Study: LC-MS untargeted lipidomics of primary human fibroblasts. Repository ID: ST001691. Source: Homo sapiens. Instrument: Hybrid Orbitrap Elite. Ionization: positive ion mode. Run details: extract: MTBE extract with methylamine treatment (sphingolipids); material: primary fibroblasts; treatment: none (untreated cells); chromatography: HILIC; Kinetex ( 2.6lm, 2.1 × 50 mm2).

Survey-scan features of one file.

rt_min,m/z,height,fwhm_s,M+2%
3.47,386.275,1.3e4,3,-
3.47,450.355,1.1e4,5,-
3.47,526.431,1.1e4,26,-
3.47,848.631,1.1e4,11,-
3.47,420.358,8.9e3,5,-
3.47,616.541,8.7e3,6,-
3.47,229.191,8.7e3,6,-
3.47,227.176,7.9e3,32,-
3.47,209.165,6.8e3,4,-
3.47,430.329,6.7e3,4,-
3.47,272.186,6.6e3,5,-
3.47,477.368,6.4e3,16,-
3.47,379.332,5.5e3,12,-
3.49,349.183,2.0e4,6,-
3.49,213.171,2.0e4,4,-
3.49,362.317,1.7e4,6,-
3.49,406.343,1.6e4,7,-
3.49,511.396,1.6e4,7,-
3.49,407.338,1.4e4,6,-
3.49,406.379,1.3e4,5,-
3.49,254.223,1.2e4,9,-
3.49,520.447,1.2e4,7,-
3.49,436.389,1.1e4,3,-
3.49,391.368,1.1e4,5,-
3.49,259.098,9.0e3,16,-
3.49,379.343,8.6e3,4,-
3.49,268.212,8.6e3,16,-
3.49,326.269,8.5e3,11,-
3.49,410.338,7.6e3,7,-
3.49,267.207,6.5e3,4,-
3.49,876.663,6.5e3,7,-
3.49,426.369,6.4e3,4,-
3.49,360.362,5.8e3,8,-
3.49,400.071,5.1e3,7,-
3.49,365.157,4.4e3,7,-
3.50,263.093,3.0e4,5,-
3.50,210.160,2.5e4,3,-
3.50,283.249,1.9e4,3,-
3.50,506.431,1.1e4,6,-
3.50,462.355,9.7e3,4,-
3.50,267.218,9.4e3,11,-
3.50,395.338,9.2e3,12,-
3.50,451.375,9.0e3,10,-
3.50,245.082,8.9e3,10,-
3.50,344.279,8.5e3,7,-
3.50,375.337,8.5e3,7,-
3.50,442.400,7.4e3,14,-
3.50,305.157,7.0e3,7,-
3.50,382.316,6.8e3,21,-
3.50,393.322,6.6e3,6,-
3.50,200.148,5.7e3,5,-
3.50,295.227,5.3e3,16,-
3.52,820.600,2.9e4,6,-
3.52,412.353,2.7e4,5,-
3.52,231.067,2.1e4,8,-
3.52,389.302,2.0e4,6,-
3.52,411.369,2.0e4,4,-
3.52,300.228,1.7e4,7,-
3.52,319.119,1.5e4,6,-
3.52,239.162,1.5e4,5,-
3.52,233.065,1.4e4,9,-
3.52,265.091,1.4e4,6,-
3.52,448.339,1.3e4,7,-
3.52,436.401,1.2e4,12,-
3.52,422.349,1.2e4,4,-
3.52,416.232,1.1e4,21,-
3.52,307.102,1.0e4,3,-
3.52,385.306,9.1e3,2,-
3.52,202.180,9.0e3,14,-
3.52,350.305,5.5e3,7,-
3.52,402.321,5.3e3,11,-
3.52,374.291,5.1e3,7,-
3.53,399.068,2.7e4,10,-
3.53,359.306,2.4e4,4,-
3.53,227.162,1.9e4,4,-
3.53,305.103,1.8e4,5,-
3.53,333.290,1.7e4,5,-
3.53,349.296,1.6e4,8,-
3.53,492.416,1.2e4,7,-
3.53,806.584,9.5e3,3,-
3.53,223.155,8.5e3,4,-
3.53,385.343,7.8e3,7,-
3.53,235.181,7.7e3,3,-
3.53,261.131,6.6e3,16,-
3.53,217.051,6.2e3,10,-
3.53,208.181,6.1e3,7,-
3.53,424.353,5.9e3,7,-
3.53,349.003,5.9e3,4,-
3.54,396.358,1.6e4,7,-
3.54,435.405,1.5e4,4,-
3.54,391.318,1.4e4,4,-
3.54,211.155,1.3e4,8,-
3.54,992.746,6.4e3,6,-
3.54,387.322,6.2e3,7,-
3.54,525.389,3.8e3,5,-
3.56,347.306,3.0e4,7,-
3.56,357.348,2.8e4,5,-
3.56,210.185,2.8e4,26,-
3.56,235.055,2.0e4,4,-
3.56,394.354,1.5e4,7,-
3.56,216.030,1.4e4,3,-
3.56,384.349,1.2e4,3,-
3.56,401.066,1.0e4,33,-
3.56,434.385,9.3e3,6,-
3.56,317.194,8.7e3,8,-
3.56,663.454,7.4e3,11,-
3.56,347.183,6.9e3,11,-
3.56,368.301,6.2e3,12,-
3.56,284.207,6.0e3,6,-
3.56,419.374,5.9e3,8,-
3.56,505.389,5.0e3,7,-
3.56,899.613,4.4e3,10,-
3.57,292.446,1.6e4,5,-
3.57,351.312,1.1e4,6,-
3.57,241.228,9.7e3,8,-
3.57,420.370,8.0e3,3,-
3.57,354.249,6.9e3,20,-
3.57,419.338,6.0e3,9,-
3.57,496.385,4.3e3,6,-
3.57,513.835,4.0e3,9,-
3.58,337.296,2.8e4,3,-
3.58,322.285,2.2e4,8,-
3.58,305.248,1.0e4,5,-
3.58,342.320,9.9e3,7,-
3.58,378.323,7.7e3,10,-
3.58,516.452,7.6e3,5,-
3.58,346.285,6.8e3,5,-
3.58,377.316,6.8e3,10,-
3.58,892.657,6.0e3,7,-
3.58,330.009,5.9e3,9,-
3.58,253.191,4.9e3,8,-
3.60,864.626,1.7e4,10,-
3.60,240.207,1.3e4,8,-
3.60,604.552,1.2e4,5,-
3.60,346.222,1.2e4,6,-
3.60,383.340,1.1e4,3,-
3.60,444.317,9.6e3,12,-
3.60,421.390,9.5e3,5,-
3.60,437.385,9.3e3,3,-
3.60,342.249,7.0e3,12,-
3.60,396.322,6.8e3,3,-
3.60,251.000,6.1e3,6,-
3.60,366.264,5.7e3,6,-
3.60,331.274,4.7e3,3,-
3.60,613.555,3.6e3,14,-
3.61,313.285,1.8e4,9,-
3.61,255.193,1.1e4,7,-
3.61,308.258,1.1e4,6,-
3.61,519.463,8.7e3,6,-
3.61,502.437,8.6e3,5,-
3.61,311.306,7.8e3,8,-
3.61,942.637,6.7e3,7,-
3.61,416.364,6.1e3,6,-
3.61,420.333,5.6e3,9,-
3.61,708.511,4.7e3,10,-
3.61,480.335,4.7e3,7,-
3.63,590.536,1.4e4,7,-
3.63,226.192,1.4e4,6,-
3.63,588.521,1.3e4,10,-
3.63,320.270,1.2e4,8,-
3.63,362.317,1.0e4,7,-
3.63,368.291,1.0e4,7,-
3.63,392.327,9.5e3,14,-
3.63,398.338,6.7e3,7,-
3.63,337.212,6.0e3,7,-
3.63,354.348,5.7e3,6,-
3.63,1036.772,5.6e3,5,-
3.63,365.291,5.5e3,6,-
3.63,319.274,5.4e3,7,-
3.64,359.290,3.1e4,8,-
3.64,406.318,1.2e4,9,-
3.64,463.343,7.6e3,7,-
3.64,284.331,7.6e3,7,-
3.64,986.663,6.7e3,8,-
3.64,394.292,6.4e3,7,-
3.64,242.284,5.1e3,12,-
3.65,922.668,3.1e4,3,-
3.65,576.521,3.0e4,5,-
3.65,297.265,2.4e4,2,-
3.65,422.385,2.4e4,4,-
3.65,470.350,1.7e4,4,-
3.65,392.302,1.6e4,5,-
3.65,488.421,1.4e4,4,-
3.65,367.343,1.2e4,7,-
3.65,243.207,1.1e4,6,-
3.65,307.274,1.1e4,5,-
3.65,505.447,9.1e3,7,-
3.65,423.369,9.0e3,4,-
3.65,409.353,7.5e3,8,-
3.65,327.078,7.3e3,7,-
3.65,383.327,4.4e3,9,-
3.65,324.238,4.2e3,7,-
3.67,401.348,2.4e4,4,-
3.67,382.354,1.6e4,7,-
3.67,365.277,1.4e4,3,-
3.67,908.652,1.3e4,6,-
3.67,361.296,1.0e4,5,-
3.67,485.406,7.7e3,4,-
3.67,441.332,5.2e3,7,-
3.68,217.191,2.0e4,3,-
3.68,574.505,1.5e4,7,-
3.68,321.254,1.2e4,7,-
3.68,575.508,1.2e4,4,-
3.68,549.416,8.3e3,6,-
3.68,340.296,6.8e3,8,-
3.68,366.275,6.4e3,11,-
3.68,254.196,6.0e3,5,-
3.68,374.186,4.7e3,12,-
3.69,339.264,2.8e4,4,-
3.69,492.363,2.6e4,3,-
3.69,449.327,2.2e4,5,-
3.69,966.694,1.9e4,3,-
3.69,562.505,1.7e4,4,-
3.69,491.432,1.6e4,4,-
3.69,560.489,1.3e4,7,-
3.69,474.405,1.2e4,3,-
3.69,382.306,9.9e3,8,-
3.69,524.361,8.5e3,7,-
3.69,311.269,7.9e3,6,-
3.69,306.254,7.4e3,6,-
3.69,325.280,5.7e3,7,-
3.69,296.243,5.6e3,9,-
3.69,442.400,5.2e3,6,-
3.69,440.358,5.0e3,7,-
3.71,206.243,1.1e4,3,-
3.71,760.570,1.0e4,4,-
3.71,266.223,9.7e3,10,-
3.71,317.192,8.2e3,7,-
3.71,422.349,7.3e3,6,-
3.71,301.285,5.4e3,4,-
3.71,355.259,5.1e3,16,-
3.72,571.429,1.2e4,6,-
3.72,367.315,8.8e3,7,-
3.72,557.413,7.9e3,7,-
3.72,688.520,7.0e3,9,-
3.72,832.627,6.6e3,3,-
3.72,507.870,5.7e3,7,-
3.74,546.474,2.4e4,7,-
3.74,548.489,2.1e4,7,-
3.74,449.385,1.2e4,3,-
3.74,345.311,1.2e4,10,-
3.74,400.317,1.1e4,11,-
3.74,423.380,8.9e3,6,-
3.74,217.107,7.2e3,15,-
3.74,546.374,6.3e3,4,-
3.74,306.300,5.9e3,9,-
3.74,732.547,4.2e3,6,-
3.74,285.882,3.8e3,7,-
3.75,308.270,2.2e4,4,-
3.75,460.389,1.7e4,4,-
3.75,303.243,1.7e4,4,-
3.75,764.549,1.6e4,4,-
3.75,593.442,1.5e4,6,-
3.75,514.376,1.4e4,5,-
3.75,876.654,9.6e3,5,-
3.75,804.596,7.9e3,5,-
3.75,379.332,5.6e3,8,-
3.75,845.622,5.3e3,3,-
3.75,324.273,5.0e3,15,-
3.76,750.533,1.3e4,3,-
3.76,396.322,1.1e4,3,-
3.76,286.958,7.2e3,13,-
3.78,374.160,2.2e4,4,-
3.78,254.223,1.9e4,2,-
3.78,948.711,7.8e3,3,-
3.78,416.232,7.7e3,8,-
3.78,212.164,5.5e3,9,-
3.78,430.389,5.4e3,5,-
3.78,604.552,5.4e3,3,-
3.78,472.363,4.5e3,7,-
3.78,301.060,4.0e3,9,-
3.79,377.327,2.6e4,5,-
3.79,566.427,2.2e4,9,-
3.79,252.207,2.0e4,6,-
3.79,435.369,1.8e4,6,-
3.79,536.389,1.7e4,4,-
3.79,848.622,1.4e4,7,-
3.79,413.348,1.1e4,2,-
3.79,271.238,1.0e4,5,-
3.79,532.458,9.2e3,6,-
3.79,534.473,9.2e3,6,-
3.79,297.254,7.8e3,6,-
3.79,300.202,7.1e3,17,-
3.79,213.146,5.9e3,10,-
3.79,277.915,4.3e3,4,-
3.80,615.455,1.6e4,5,-
3.80,357.275,1.5e4,12,-
3.80,225.196,1.4e4,6,-
3.80,381.322,1.4e4,8,-
3.80,920.680,1.2e4,4,-
3.80,446.374,9.8e3,7,-
3.80,379.307,9.6e3,6,-
3.80,624.481,8.3e3,12,-
3.80,456.368,6.3e3,15,-
3.80,681.484,6.3e3,10,-
3.80,269.223,5.4e3,10,-
3.80,360.294,5.4e3,13,-
3.80,611.485,5.3e3,5,-
3.80,284.207,5.1e3,10,-
3.80,324.265,4.3e3,6,-
3.80,311.244,4.2e3,4,-
3.82,350.280,1.1e4,6,-
3.82,601.439,9.9e3,4,-
3.82,367.343,8.1e3,6,-
3.82,359.204,4.8e3,10,-
3.82,298.249,4.2e3,7,-
3.83,421.354,2.6e4,6,-
3.83,411.380,2.5e4,6,-
3.83,558.403,2.2e4,2,-
3.83,892.649,2.0e4,3,-
3.83,213.196,1.6e4,3,-
3.83,300.265,1.3e4,4,-
3.83,229.228,1.2e4,6,-
3.83,521.336,8.8e3,11,-
3.83,338.280,7.7e3,12,-
3.83,389.251,7.6e3,12,-
3.83,496.421,6.4e3,7,-
3.83,289.249,6.2e3,7,-
3.83,399.322,6.1e3,7,-
3.83,305.157,4.4e3,7,-
3.83,486.379,4.1e3,6,-
3.85,359.290,2.5e4,12,-
3.85,637.468,2.0e4,4,-
3.85,936.675,1.9e4,5,-
3.85,964.706,1.2e4,4,-
3.85,398.338,9.6e3,3,-
3.85,324.240,8.0e3,3,-
3.85,237.170,7.1e3,25,-
3.85,427.317,4.9e3,7,-
3.85,213.123,4.7e3,9,-
3.85,392.373,4.1e3,7,-
3.85,394.306,2.4e3,6,-
3.86,776.559,2.8e4,3,-
3.86,240.207,2.2e4,3,-
3.86,227.187,1.6e4,4,-
3.86,224.176,1.3e4,3,-
3.86,774.542,1.3e4,4,-
3.86,297.265,1.2e4,4,-
3.86,623.453,1.1e4,5,-
3.86,265.228,7.1e3,4,-
3.86,371.291,6.0e3,4,-
3.87,753.562,2.7e4,3,-
3.87,238.191,1.7e4,6,-
3.87,450.369,1.6e4,3,-
3.87,298.249,1.4e4,4,-
3.87,370.306,1.4e4,6,-
3.87,396.322,1.3e4,6,-
3.87,211.181,1.0e4,4,-
3.87,255.207,6.1e3,7,-
3.87,227.176,5.8e3,7,-
3.87,492.404,5.6e3,12,-
3.87,358.278,4.4e3,7,-
3.87,283.175,3.8e3,8,-
3.89,242.223,2.5e4,2,-
3.89,659.482,1.1e4,7,-
3.89,1008.732,1.1e4,4,-
3.89,980.701,1.1e4,5,-
3.89,206.243,9.9e3,7,-
3.89,736.543,8.1e3,11,-
3.89,723.513,7.4e3,7,-
3.89,389.269,4.7e3,6,-
3.89,331.169,4.1e3,21,-
3.90,702.542,2.7e4,3,-
3.90,681.494,1.2e4,12,-
3.90,310.224,9.0e3,6,-
3.90,346.154,6.4e3,20,-
3.90,283.098,6.4e3,7,-
3.90,759.222,6.3e3,8,-
3.90,722.527,6.2e3,16,-
3.90,252.189,6.1e3,7,-
3.90,250.217,5.3e3,20,-
3.91,298.311,1.6e4,26,-
3.91,352.248,1.2e4,23,-
3.91,283.249,1.1e4,6,-
3.91,337.212,7.2e3,30,-
3.91,366.897,6.4e3,14,-
3.91,252.217,5.8e3,25,-
3.91,282.218,5.6e3,12,-
3.91,370.343,4.6e3,7,-
3.93,286.249,1.7e4,9,-
3.93,340.268,7.9e3,7,-
3.93,342.283,6.0e3,4,-
3.93,667.980,5.6e3,6,-
3.93,523.855,4.1e3,5,-
3.94,681.996,1.2e4,8,-
3.94,318.279,8.6e3,31,-
3.94,468.389,6.8e3,20,-
3.94,315.239,5.4e3,4,-
3.94,380.337,5.3e3,17,-
3.94,556.441,5.0e3,23,-
3.94,363.172,4.8e3,5,-
3.94,358.295,4.2e3,5,-
3.95,393.322,3.1e4,3,-
3.95,284.233,8.7e3,5,-
3.95,1024.727,7.3e3,4,-
3.95,255.159,6.2e3,9,-
3.95,297.243,6.1e3,15,-
3.97,226.192,2.2e4,2,-
3.97,270.279,1.8e4,23,-
3.97,228.207,1.8e4,3,-
